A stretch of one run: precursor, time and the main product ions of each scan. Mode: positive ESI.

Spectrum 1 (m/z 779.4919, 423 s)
strong (>30%): 779.492
medium (5-30%): 777.477
weak (<5%): 123.043 137.058 177.091 237.110 271.119 279.158 295.118 295.148 329.156 649.355 721.417 723.428 724.431 725.439 776.519 777.399

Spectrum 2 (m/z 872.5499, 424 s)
strong (>30%): 872.550
weak (<5%): 123.043 237.110 813.563 816.485 817.485 818.499 819.507

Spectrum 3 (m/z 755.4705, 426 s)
strong (>30%): 755.470
weak (<5%): 123.042 137.059 153.054 181.086 197.076 209.079 223.095 235.135 237.110 251.128 253.107 255.121 267.121 283.113 295.148 329.161 341.161 379.172 383.165 387.199 399.209 433.224 441.208 625.329 699.406 700.410 753.458

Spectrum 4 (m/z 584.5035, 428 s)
strong (>30%): 304.264 306.280
medium (5-30%): 123.041 161.060 179.068 181.086 193.084 195.100 197.081 207.065 209.078 223.098 225.077 235.132 237.110 267.121 283.118 295.126 295.153 303.253 305.268 307.284 324.290 325.161 325.297 329.160 339.149 584.500

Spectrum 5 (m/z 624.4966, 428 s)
strong (>30%): 622.029 624.497
medium (5-30%): 123.042 181.084 209.078 237.111 319.225 344.259 346.272 347.280 540.009 621.432 622.439
weak (<5%): 137.057 193.083 195.099 197.078 221.113 235.130 253.108 267.121 309.134 321.166 323.149 325.163 329.153 341.206 558.013

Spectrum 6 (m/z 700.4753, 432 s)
strong (>30%): 700.475
medium (5-30%): 274.145 320.151 528.331 588.350 640.455 641.458
weak (<5%): 123.042 137.058 179.105 195.100 197.080 209.079 228.139 246.150 253.108 255.121 256.133 292.154 302.139 321.159 329.157 341.159 385.187 416.203 445.259 529.334 589.352

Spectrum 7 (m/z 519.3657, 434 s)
strong (>30%): 407.240 517.375 519.368
medium (5-30%): 123.042 138.060 153.054 165.054 179.068 181.086 183.063 193.083 195.100 197.078 209.080 223.093 237.110 237.146 251.127 255.120 277.141 293.171 403.324 408.258 459.413 461.352 516.449 517.264 517.461

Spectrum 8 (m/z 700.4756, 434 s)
strong (>30%): 123.042 700.477
medium (5-30%): 137.058 179.106 181.082 195.102 197.078 209.081 223.094 237.113 253.104 255.120 267.120 281.139 295.146 313.166 320.151 325.166 327.144 329.159 339.139 341.162 381.191 385.184 387.199 399.204 528.334 640.450

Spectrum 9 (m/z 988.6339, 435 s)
strong (>30%): 988.632
medium (5-30%): 986.615
weak (<5%): 181.083 209.080 223.093 385.187 397.186 415.189 932.573 933.568

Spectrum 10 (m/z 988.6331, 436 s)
strong (>30%): 988.632
medium (5-30%): 986.618
weak (<5%): 655.496 932.574 933.577

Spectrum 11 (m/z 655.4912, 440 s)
strong (>30%): 655.492
medium (5-30%): 123.042 653.482
weak (<5%): 137.058 179.070 181.083 193.085 195.102 197.080 209.079 221.115 237.110 255.121 295.152 301.215 311.144 313.163 319.226 323.148 329.158 337.273 339.289 341.157 353.155 369.191 375.251 377.266 653.363

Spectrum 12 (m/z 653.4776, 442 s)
strong (>30%): 653.478
medium (5-30%): 317.212 373.235
weak (<5%): 123.042 137.058 179.068 181.085 193.085 195.099 197.081 209.081 223.094 235.130 237.109 293.140 295.154 318.212 319.223 323.146 329.157 337.165 337.278 351.180 369.187 374.237 375.253 651.374 651.516

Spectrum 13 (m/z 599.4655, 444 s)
strong (>30%): 321.243 597.449 599.464
medium (5-30%): 123.042 137.057 179.068 181.083 195.101 197.079 209.081 235.134 237.111 253.103 253.143 255.121 283.113 295.155 307.154 311.148 313.164 317.209 319.223 322.246 329.162 341.160 344.252 353.192 597.321

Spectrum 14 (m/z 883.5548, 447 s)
strong (>30%): 883.554
weak (<5%): 122.095 123.041 137.058 163.075 165.051 179.073 181.084 193.087 195.099 197.077 223.096 237.118 253.108 255.118 311.145 321.169 329.162 369.192 385.176 409.216 431.170 453.215 457.217 827.487 828.494 881.543 881.623

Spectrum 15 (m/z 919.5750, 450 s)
strong (>30%): 919.575
weak (<5%): 266.150 279.159 863.512 864.516 916.607 917.612

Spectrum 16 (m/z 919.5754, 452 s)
strong (>30%): 919.575
weak (<5%): 279.158 863.510 864.520 916.612 917.619

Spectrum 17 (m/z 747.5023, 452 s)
strong (>30%): 747.502
medium (5-30%): 745.489
weak (<5%): 120.045 123.039 137.056 138.058 181.087 211.094 255.120 313.275 319.228 329.157 341.220 367.179 385.188 387.203 398.267 576.383 636.409 666.533 677.527 688.514 689.517 691.438 692.453 693.445 728.551 744.596

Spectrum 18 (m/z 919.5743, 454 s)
strong (>30%): 919.575
medium (5-30%): 916.606 917.612
weak (<5%): 123.043 137.058 181.085 223.097 237.111 267.117 321.140 369.192 378.190 443.224 501.265 856.591 863.512 864.513 915.614

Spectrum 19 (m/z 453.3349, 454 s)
strong (>30%): 187.037
medium (5-30%): 123.043 188.041 193.084 209.079 223.097 253.105 265.105 453.336
weak (<5%): 121.062 122.095 137.060 151.035 163.074 165.053 177.092 179.104 189.042 205.047 205.083 221.116 237.110 251.128 267.121 277.139 295.153 323.150 451.236

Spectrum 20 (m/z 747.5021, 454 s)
strong (>30%): 747.502
medium (5-30%): 745.492
weak (<5%): 120.045 123.042 137.058 181.084 197.079 209.083 221.115 223.097 237.110 253.101 255.121 267.119 269.137 271.117 295.147 325.168 329.158 385.173 387.200 403.200 441.212 691.437 692.446 693.463 744.544 745.591

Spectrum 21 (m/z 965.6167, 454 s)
strong (>30%): 965.615
medium (5-30%): 683.362
weak (<5%): 137.059 195.100 197.080 209.076 236.134 255.126 267.124 269.134 325.165 329.156 330.165 339.282 355.168 399.201 517.263 523.330 589.297 631.487 632.495 677.531 684.366 685.380 686.369 803.571 962.516 963.604

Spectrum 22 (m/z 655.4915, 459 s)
strong (>30%): 655.492
medium (5-30%): 319.225 375.251
weak (<5%): 123.041 137.058 181.085 183.063 195.100 197.080 209.080 211.096 223.093 237.110 251.128 253.105 255.121 295.153 309.168 311.148 313.163 320.229 329.159 335.260 337.277 339.288 341.160 376.255 381.188

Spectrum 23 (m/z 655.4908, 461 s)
strong (>30%): 655.491
medium (5-30%): 319.224 375.251
weak (<5%): 123.041 137.056 181.084 183.062 193.083 195.098 197.080 209.079 221.117 223.093 237.111 251.125 253.107 255.121 267.121 295.154 311.146 313.166 317.210 320.227 329.157 337.276 341.158 353.200 376.255

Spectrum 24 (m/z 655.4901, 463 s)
strong (>30%): 655.491
medium (5-30%): 123.042 209.077 237.111 295.152 317.209 319.225 329.159 373.237 375.251
weak (<5%): 137.058 177.090 181.085 191.068 193.083 211.095 221.114 223.095 255.122 293.137 311.148 313.161 339.142 341.157 353.161 369.195 376.252 653.346

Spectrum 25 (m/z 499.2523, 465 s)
strong (>30%): 123.042 181.085 195.101 237.111 251.127 255.122
medium (5-30%): 137.058 165.053 177.090 179.068 179.104 183.064 193.083 197.079 209.077 223.095 235.130 237.146 251.090 253.107 253.141 267.118 295.152 307.152 309.171 369.190 497.265 499.256

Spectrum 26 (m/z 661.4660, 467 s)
strong (>30%): 661.467
medium (5-30%): 123.043 179.071 197.078 207.066 225.077 329.158 377.195 489.322 549.339 601.444 602.445 658.504 659.511
weak (<5%): 137.059 181.084 195.100 209.079 226.081 237.109 243.087 255.123 387.200 437.218 546.380 550.348 603.453 659.355

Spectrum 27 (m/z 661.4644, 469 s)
strong (>30%): 225.075 658.499 661.465
medium (5-30%): 123.041 137.058 179.070 197.077 207.069 255.117 329.159 369.185 489.321 549.339 601.439 602.451 659.507
weak (<5%): 181.084 195.100 209.075 243.086 253.106 295.154 335.182 377.191 385.184 490.323 550.346 659.563

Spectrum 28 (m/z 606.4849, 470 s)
strong (>30%): 606.487
weak (<5%): 122.097 123.041 137.060 179.106 181.086 183.062 193.084 197.078 209.080 249.109 255.122 267.123 301.217 306.281 308.300 323.157 323.197 325.209 326.214 326.246 328.260 329.158 603.400 603.443 603.493 604.435 604.501

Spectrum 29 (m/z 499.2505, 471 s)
strong (>30%): 123.042 137.057 181.086 195.099 237.109 255.119 499.250
medium (5-30%): 121.061 165.052 177.088 179.069 193.085 197.079 209.078 223.094 235.133 251.125 253.106 267.122 279.123 293.136 295.152 309.130 309.167 311.146 369.190 497.234 497.264

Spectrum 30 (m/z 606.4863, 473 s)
strong (>30%): 603.495 606.487
medium (5-30%): 123.042 137.057 181.084 183.067 195.097 197.080 209.079 211.094 235.134 251.131 253.108 255.120 293.140 307.151 308.292 309.132 321.241 323.146 323.196 324.207 325.213 326.212 326.247 329.153 335.184 604.498

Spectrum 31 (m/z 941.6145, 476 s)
strong (>30%): 941.616
weak (<5%): 123.042 179.106 181.087 195.102 209.076 223.094 247.133 251.127 255.119 277.174 279.154 283.114 295.145 311.146 369.140 381.188 383.165 385.185 387.202 407.242 659.362 660.361 670.509 671.503 685.376 686.382 939.696

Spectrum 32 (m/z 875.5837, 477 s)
strong (>30%): 875.583
medium (5-30%): 873.570
weak (<5%): 123.043 137.059 181.081 191.068 195.099 197.082 223.094 237.108 251.126 253.106 255.115 267.120 269.141 295.117 323.152 327.141 329.156 385.185 411.203 425.213 427.229 441.214 443.235 455.229 819.510 873.443

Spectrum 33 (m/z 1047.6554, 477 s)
strong (>30%): 1047.655
weak (<5%): 123.039 249.107 267.126 425.218 453.163 481.254 559.268 607.294 991.619 1044.700 1045.699

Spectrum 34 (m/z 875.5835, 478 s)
strong (>30%): 875.585
medium (5-30%): 873.567
weak (<5%): 123.041 153.053 179.107 181.085 193.086 195.100 197.078 209.077 223.094 253.105 255.122 269.139 295.153 323.149 325.159 327.144 351.180 385.190 393.222 443.224 455.228 457.239 499.249 575.427 819.532 873.683

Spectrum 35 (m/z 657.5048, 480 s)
strong (>30%): 657.505
medium (5-30%): 321.241
weak (<5%): 123.042 137.057 181.083 183.064 193.085 197.078 209.079 223.094 237.109 253.107 255.121 283.118 295.151 311.147 313.159 319.226 322.245 329.157 341.165 367.178 375.250 377.266 385.189 387.199 655.323 655.559

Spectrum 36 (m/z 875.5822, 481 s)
strong (>30%): 875.583
medium (5-30%): 123.041 873.565
weak (<5%): 137.059 179.105 181.082 195.099 197.074 209.077 211.096 237.110 239.129 255.119 269.133 293.137 293.174 295.149 351.144 385.184 403.197 443.223 459.214 471.222 473.229 819.516 821.545 872.620 873.446

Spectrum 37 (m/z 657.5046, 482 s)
strong (>30%): 657.506
medium (5-30%): 123.042 237.109 319.225 375.251
weak (<5%): 137.057 164.078 181.084 183.062 193.083 195.101 197.081 209.078 211.094 223.093 255.120 295.151 309.165 311.146 313.164 320.228 329.156 339.293 341.159 353.156 385.185 655.493 655.562

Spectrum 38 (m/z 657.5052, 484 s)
strong (>30%): 657.507
medium (5-30%): 123.042 137.057 181.083 195.100 237.112 319.224 329.158 375.253 655.564
weak (<5%): 197.078 209.080 223.094 253.106 255.123 267.118 283.115 295.155 311.150 313.161 339.288 341.159 353.160 353.194 376.255 385.181 655.328 655.503

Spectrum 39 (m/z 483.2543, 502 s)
strong (>30%): 121.062 122.097 123.041 137.057 177.089 181.084 193.083 195.096 197.080 209.081 221.115 223.095 235.133 237.109 251.127 253.145 255.120 267.115 279.122 295.154 351.181 353.192 481.241 483.254
medium (5-30%): 165.053 183.067 211.094 253.106

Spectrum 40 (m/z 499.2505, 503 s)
strong (>30%): 121.062 123.042 137.058 138.065 163.073 179.068 179.105 181.084 195.099 209.081 223.097 235.130 237.110 251.128 255.120 267.121 295.152 309.167 499.256
medium (5-30%): 125.020 164.079 183.064 193.081 197.078 239.122 253.107 253.140 277.141

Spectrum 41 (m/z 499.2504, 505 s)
strong (>30%): 123.042 137.058 177.089 179.069 181.085 183.063 193.084 197.078 209.080 235.130 237.109 251.090 253.105 255.121 497.272
medium (5-30%): 138.064 153.050 195.098 237.149 239.126 251.124 267.121 277.139 281.135 293.174 295.153 309.165 497.245

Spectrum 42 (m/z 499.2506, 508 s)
strong (>30%): 121.064 123.042 137.057 179.066 179.105 181.084 183.063 193.083 195.099 197.080 209.079 211.093 223.095 235.132 237.109 239.090 251.087 251.125 253.105 255.121 293.135 295.150 309.166 325.161 367.176 369.187
medium (5-30%): 239.126 297.134

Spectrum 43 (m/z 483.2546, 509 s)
strong (>30%): 121.064 122.096 123.043 137.058 179.070 181.084 193.083 195.100 209.080 237.112 255.122 293.137 483.255
medium (5-30%): 163.075 177.087 179.104 183.062 197.080 223.093 235.131 239.088 249.112 251.127 253.105 277.140 295.149 351.178 481.253

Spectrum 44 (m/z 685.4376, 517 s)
strong (>30%): 685.438

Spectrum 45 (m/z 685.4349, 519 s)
strong (>30%): 685.435

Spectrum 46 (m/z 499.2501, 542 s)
strong (>30%): 121.063 123.042 137.059 179.068 181.084 193.084 195.098 197.079 223.092 235.131 237.111 253.104 255.122 267.120 295.151 309.166 369.191
medium (5-30%): 124.047 139.073 179.104 209.078 211.093 239.083 251.128 253.139 309.136 311.147 497.273

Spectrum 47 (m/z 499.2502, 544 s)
strong (>30%): 123.042 137.058 179.069 181.083 195.100 197.078 209.077 237.110 253.106 255.119 295.151
medium (5-30%): 121.062 139.072 163.073 183.064 193.087 211.092 223.094 235.129 239.125 251.125 251.160 267.120 293.138 309.169 367.171 497.247 499.248

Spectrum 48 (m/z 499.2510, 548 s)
strong (>30%): 123.042 137.058 181.085 183.064 193.085 195.099 209.079 223.096 235.131 237.110 251.126 253.105 255.121 295.156 309.167 499.252
medium (5-30%): 121.064 165.051 177.090 179.068 197.079 239.087 253.142 267.120 279.160 311.148 369.189 497.274

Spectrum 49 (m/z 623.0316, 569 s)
strong (>30%): 540.007 623.033
medium (5-30%): 289.944 331.958 333.947 351.960 353.953 393.972 413.979 415.977 455.989 457.971 475.991 477.992 541.011 558.013 559.018
weak (<5%): 245.942 269.933 395.962 495.995

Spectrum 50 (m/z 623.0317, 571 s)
strong (>30%): 540.007 558.016 623.032
medium (5-30%): 289.947 290.929 323.147 331.957 351.958 352.944 353.953 393.971 395.958 413.980 415.974 455.988 475.996 477.990 541.010
weak (<5%): 457.985

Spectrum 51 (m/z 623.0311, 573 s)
strong (>30%): 393.970 477.992 540.006 558.018 623.032
medium (5-30%): 287.948 311.144 351.957 413.974 415.973 455.988 457.984 475.991 478.989 541.004 559.018
weak (<5%): 329.954 395.966

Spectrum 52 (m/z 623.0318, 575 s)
strong (>30%): 477.990 540.006 558.018 623.032
medium (5-30%): 289.944 291.938 331.951 393.968 413.977 415.972 455.984 457.984 475.995 541.013
weak (<5%): 209.078 333.952

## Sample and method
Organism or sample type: Pyrenochaeta gentianicola
Instrument: impact HD
Preparation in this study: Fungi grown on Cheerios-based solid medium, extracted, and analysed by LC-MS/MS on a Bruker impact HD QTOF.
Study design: Diverse fungal isolates were grown on a Cheerios-based medium and their extracts profiled by LC-MS/MS for GNPS molecular networking. Runs include fungal samples, medium controls, blanks and pooled QC.
Run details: medium: Cheerios-based medium; material: fungal culture extract
Data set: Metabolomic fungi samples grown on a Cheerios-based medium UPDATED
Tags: Metabolomic, fungi, Microbes, Cheerios
